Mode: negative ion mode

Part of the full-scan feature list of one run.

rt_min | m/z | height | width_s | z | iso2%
0.79 | 1307.402 | 1.4e2 | 4 | 1 | -
0.79 | 1053.513 | 1.2e2 | 2 | - | -
0.79 | 364.866 | 1.2e2 | 3 | - | -
0.79 | 1348.391 | 1.0e2 | 2 | - | -
0.79 | 1179.447 | 9.8e1 | 2 | - | -
0.79 | 1433.342 | 9.6e1 | 2 | - | -
0.79 | 532.781 | 9.2e1 | 3 | - | -
0.79 | 1263.409 | 9.1e1 | 4 | 1 | -
0.79 | 448.824 | 8.6e1 | 3 | - | -
0.79 | 1724.209 | 8.5e1 | 2 | - | -
0.79 | 1515.300 | 6.1e1 | 2 | - | -
0.79 | 296.875 | 1.6e3 | 4 | - | -
0.79 | 380.836 | 1.2e3 | 4 | - | -
0.79 | 298.878 | 4.1e2 | 4 | - | -
0.79 | 968.561 | 3.7e2 | 4 | - | -
0.79 | 1142.443 | 2.4e2 | 2 | - | -
0.79 | 804.638 | 1.9e2 | 3 | - | -
0.79 | 720.674 | 1.6e2 | 3 | - | -
0.79 | 112.984 | 1.6e2 | 4 | - | -
0.79 | 636.712 | 1.1e2 | 3 | - | -
0.79 | 1309.367 | 1.1e2 | 2 | - | -
0.79 | 552.756 | 1.1e2 | 3 | - | -
0.79 | 214.917 | 1.1e2 | 2 | - | -
0.79 | 801.649 | 9.1e1 | 3 | - | -
0.79 | 1057.510 | 7.8e1 | 2 | - | -
0.80 | 128.954 | 3.0e3 | 4 | - | -
0.80 | 212.917 | 6.3e2 | 3 | - | -
0.80 | 302.836 | 4.3e2 | 2 | - | -
0.80 | 386.798 | 3.9e2 | 2 | - | -
0.80 | 130.957 | 3.2e2 | 4 | - | -
0.80 | 472.756 | 2.0e2 | 2 | - | -
0.80 | 129.962 | 1.0e2 | 2 | - | -
0.81 | 540.729 | 2.2e2 | 2 | - | -
0.81 | 790.610 | 1.9e2 | 2 | - | -
0.81 | 876.565 | 1.4e2 | 4 | - | -
0.81 | 960.540 | 1.1e2 | 2 | - | -
0.82 | 257.063 | 2.1e2 | 3 | - | -
0.82 | 131.080 | 1.4e2 | 4 | - | -
0.83 | 145.057 | 1.1e3 | 2 | - | -
0.83 | 104.033 | 5.3e2 | 2 | - | -
0.83 | 173.101 | 4.7e2 | 2 | - | -
0.83 | 131.043 | 4.6e2 | 2 | - | -
0.84 | 108.900 | 3.8e2 | 2 | - | -
0.84 | 127.047 | 2.7e2 | 2 | - | -
0.85 | 132.027 | 7.1e2 | 2 | - | -
0.85 | 242.048 | 5.9e2 | 2 | - | -
0.85 | 208.054 | 3.4e2 | 2 | - | -
0.85 | 245.039 | 2.6e2 | 5 | - | -
0.85 | 164.936 | 2.4e2 | 2 | - | -
0.85 | 195.046 | 1.6e2 | 3 | - | -
0.85 | 128.033 | 1.0e2 | 4 | - | -
0.85 | 364.838 | 3.4e2 | 2 | - | -
0.85 | 465.787 | 2.1e2 | 3 | - | -
0.85 | 263.890 | 1.2e2 | 2 | - | -
0.86 | 102.052 | 6.2e1 | 4 | - | -
0.87 | 102.055 | 7.6e1 | 3 | - | -
0.88 | 165.036 | 8.6e1 | 3 | - | -
0.88 | 259.020 | 6.8e1 | 12 | - | -
0.90 | 602.993 | 1.8e2 | 5 | - | -
0.91 | 135.027 | 7.6e1 | 4 | - | -
0.91 | 318.736 | 6.7e1 | 2 | - | -
0.93 | 197.916 | 2.1e2 | 6 | - | -
0.93 | 575.002 | 1.7e2 | 10 | - | -
0.93 | 135.919 | 1.4e2 | 4 | - | -
0.93 | 263.888 | 1.4e2 | 4 | - | -
0.93 | 126.904 | 9.7e1 | 5 | - | -
0.93 | 535.030 | 6.3e1 | 14 | - | -
0.94 | 405.104 | 9.8e2 | 3 | 1 | -
0.94 | 721.189 | 4.2e2 | 2 | - | -
0.94 | 604.163 | 3.9e2 | 3 | - | -
0.94 | 847.166 | 2.8e2 | 2 | - | -
0.94 | 1163.253 | 2.3e2 | 3 | - | -
0.94 | 261.069 | 1.2e2 | 5 | - | -
0.94 | 541.128 | 9.3e1 | 3 | - | -
0.94 | 609.177 | 8.4e1 | 2 | - | -
0.95 | 439.069 | 3.7e3 | 3 | - | -
0.95 | 683.209 | 3.1e3 | 2 | 1 | 9
0.95 | 341.091 | 2.5e3 | 3 | - | -
0.95 | 781.184 | 1.9e3 | 2 | 1 | 11
0.95 | 746.206 | 1.8e3 | 3 | 1 | -
0.95 | 566.144 | 1.0e3 | 3 | 1 | 7
0.95 | 379.077 | 9.8e2 | 3 | - | -
0.95 | 719.187 | 9.3e2 | 2 | - | -
0.95 | 1123.301 | 7.3e2 | 2 | - | -
0.95 | 440.081 | 6.2e2 | 3 | - | -
0.95 | 209.062 | 6.1e2 | 2 | 1 | -
0.95 | 342.107 | 6.0e2 | 3 | - | -
0.95 | 175.021 | 5.7e2 | 2 | - | -
0.95 | 1503.363 | 5.3e2 | 3 | 1 | -
0.95 | 242.074 | 5.1e2 | 2 | 1 | -
0.95 | 531.112 | 4.7e2 | 2 | - | -
0.95 | 179.052 | 4.3e2 | 4 | - | -
0.95 | 1088.332 | 4.1e2 | 2 | - | -
0.95 | 551.171 | 4.0e2 | 2 | - | -
0.95 | 517.135 | 3.5e2 | 2 | - | -
0.95 | 903.743 | 3.1e2 | 2 | 2 | -
0.95 | 732.690 | 3.0e2 | 2 | - | -
0.95 | 926.294 | 2.8e2 | 2 | - | -
0.95 | 1061.300 | 2.7e2 | 2 | - | -
0.95 | 845.260 | 2.5e2 | 3 | - | -
0.95 | 943.238 | 2.5e2 | 3 | - | -
0.95 | 441.077 | 2.4e2 | 3 | - | -
0.95 | 539.127 | 2.3e2 | 4 | - | -
0.95 | 1075.297 | 2.2e2 | 2 | - | -
0.95 | 1245.349 | 2.0e2 | 2 | - | -
0.95 | 736.126 | 1.9e2 | 4 | - | -
0.95 | 1346.321 | 1.6e2 | 2 | - | -
0.95 | 679.178 | 1.1e2 | 2 | - | -
0.95 | 1125.302 | 1.1e2 | 3 | - | -
0.95 | 1323.301 | 1.1e2 | 4 | - | -
0.95 | 376.033 | 9.9e1 | 2 | - | -
0.95 | 113.029 | 9.8e1 | 3 | - | -
0.95 | 1773.521 | 8.8e1 | 2 | - | -
0.95 | 881.238 | 8.6e1 | 2 | - | -
0.95 | 224.065 | 7.8e1 | 3 | - | -
0.95 | 101.023 | 7.1e1 | 2 | - | -
0.95 | 688.154 | 6.8e1 | 2 | - | -
0.95 | 442.070 | 6.1e1 | 3 | - | -
0.95 | 1507.377 | 5.8e1 | 2 | - | -
0.95 | 207.047 | 5.5e1 | 3 | - | -
0.96 | 730.139 | 6.9e2 | 3 | - | -
0.96 | 436.033 | 6.1e2 | 3 | - | -
0.96 | 601.124 | 5.0e2 | 3 | 1 | -
0.96 | 337.072 | 4.1e2 | 3 | - | -
0.96 | 189.001 | 3.3e2 | 2 | - | -
0.96 | 503.152 | 3.0e2 | 2 | - | -
0.96 | 1004.206 | 2.5e2 | 3 | - | -
0.96 | 539.135 | 2.0e2 | 4 | - | -
0.96 | 778.147 | 1.7e2 | 2 | - | -
0.96 | 643.162 | 1.6e2 | 4 | - | -
0.96 | 622.137 | 1.1e2 | 4 | - | -
0.96 | 882.160 | 9.8e1 | 4 | - | -
0.96 | 161.042 | 8.0e1 | 3 | - | -
0.96 | 323.026 | 8.0e1 | 11 | - | -
0.96 | 964.245 | 6.7e1 | 2 | 1 | -
0.96 | 1287.240 | 6.2e1 | 4 | - | -
0.96 | 1324.320 | 6.0e1 | 2 | - | -
0.96 | 760.088 | 5.5e1 | 4 | - | -
0.97 | 819.134 | 3.7e2 | 8 | 1 | 27
0.97 | 133.011 | 2.8e2 | 8 | - | -
0.97 | 540.041 | 2.1e2 | 4 | - | -
0.97 | 922.083 | 6.2e1 | 2 | - | -
0.97 | 921.088 | 6.0e1 | 4 | - | -
0.98 | 488.981 | 1.8e2 | 5 | - | -
0.98 | 115.001 | 1.6e2 | 13 | - | -
0.98 | 866.065 | 6.7e1 | 6 | - | -
0.99 | 577.977 | 8.1e1 | 5 | - | -
0.99 | 904.023 | 6.9e1 | 5 | - | -
1.00 | 955.061 | 9.1e1 | 6 | 1 | -
1.01 | 565.037 | 6.0e2 | 16 | 1 | 6
1.01 | 232.885 | 8.3e1 | 7 | - | -
1.02 | 523.954 | 2.4e2 | 9 | 1 | -
1.02 | 477.022 | 7.2e1 | 8 | - | -
1.04 | 606.066 | 6.5e1 | 4 | - | -
1.05 | 492.989 | 5.7e1 | 9 | - | -
1.05 | 525.956 | 5.6e1 | 11 | - | -
1.06 | 566.038 | 1.0e2 | 6 | - | -
1.06 | 491.980 | 8.1e1 | 5 | - | -
1.15 | 503.155 | 1.4e2 | 6 | 1 | -
1.18 | 816.025 | 5.4e1 | 17 | - | -
1.23 | 175.023 | 6.6e1 | 7 | - | -
1.26 | 341.107 | 1.1e2 | 8 | - | -
1.29 | 341.103 | 1.1e2 | 3 | - | -
1.31 | 422.025 | 7.9e1 | 3 | - | -
1.32 | 643.161 | 8.1e1 | 8 | - | -
1.32 | 892.183 | 7.4e1 | 2 | - | -
1.33 | 733.066 | 7.7e1 | 12 | - | -
1.35 | 817.024 | 2.2e2 | 28 | - | -
1.35 | 337.073 | 1.4e2 | 5 | - | -
1.38 | 818.025 | 6.2e1 | 11 | - | -
1.39 | 787.013 | 1.4e2 | 12 | - | -
1.40 | 786.014 | 1.3e2 | 19 | - | -
1.40 | 747.058 | 6.9e1 | 8 | - | -
1.40 | 361.027 | 5.9e1 | 5 | - | -
1.43 | 360.016 | 4.5e2 | 13 | - | -
1.43 | 703.056 | 6.5e1 | 4 | - | -
1.44 | 1024.128 | 5.6e1 | 5 | - | -
1.45 | 1056.136 | 1.1e2 | 9 | - | -
1.45 | 1054.144 | 2.6e2 | 8 | - | -
1.45 | 771.021 | 5.8e1 | 8 | - | -
1.46 | 733.062 | 1.4e2 | 7 | - | -
1.46 | 259.011 | 7.4e1 | 3 | - | -
1.46 | 747.065 | 6.4e1 | 6 | - | -
1.46 | 667.082 | 6.4e1 | 8 | - | -
1.47 | 306.071 | 4.2e2 | 8 | 1 | -
1.47 | 748.024 | 1.4e2 | 10 | - | -
1.47 | 733.069 | 1.3e2 | 7 | - | -
1.47 | 695.110 | 5.5e1 | 6 | - | -
1.48 | 272.087 | 1.3e2 | 7 | - | -
1.48 | 1055.139 | 1.2e2 | 8 | - | -
1.48 | 666.064 | 7.3e1 | 5 | - | -
1.48 | 457.960 | 6.6e1 | 9 | - | -
1.48 | 749.038 | 5.8e1 | 7 | - | -
1.50 | 1084.152 | 4.1e2 | 8 | 1 | 38
1.52 | 818.017 | 6.2e1 | 11 | - | -
1.53 | 540.045 | 2.6e2 | 6 | 1 | -
1.53 | 1051.128 | 1.2e2 | 6 | 1 | -
1.53 | 801.023 | 7.7e1 | 8 | - | -
1.54 | 816.025 | 2.0e2 | 17 | - | -
1.61 | 787.018 | 1.3e2 | 7 | - | -
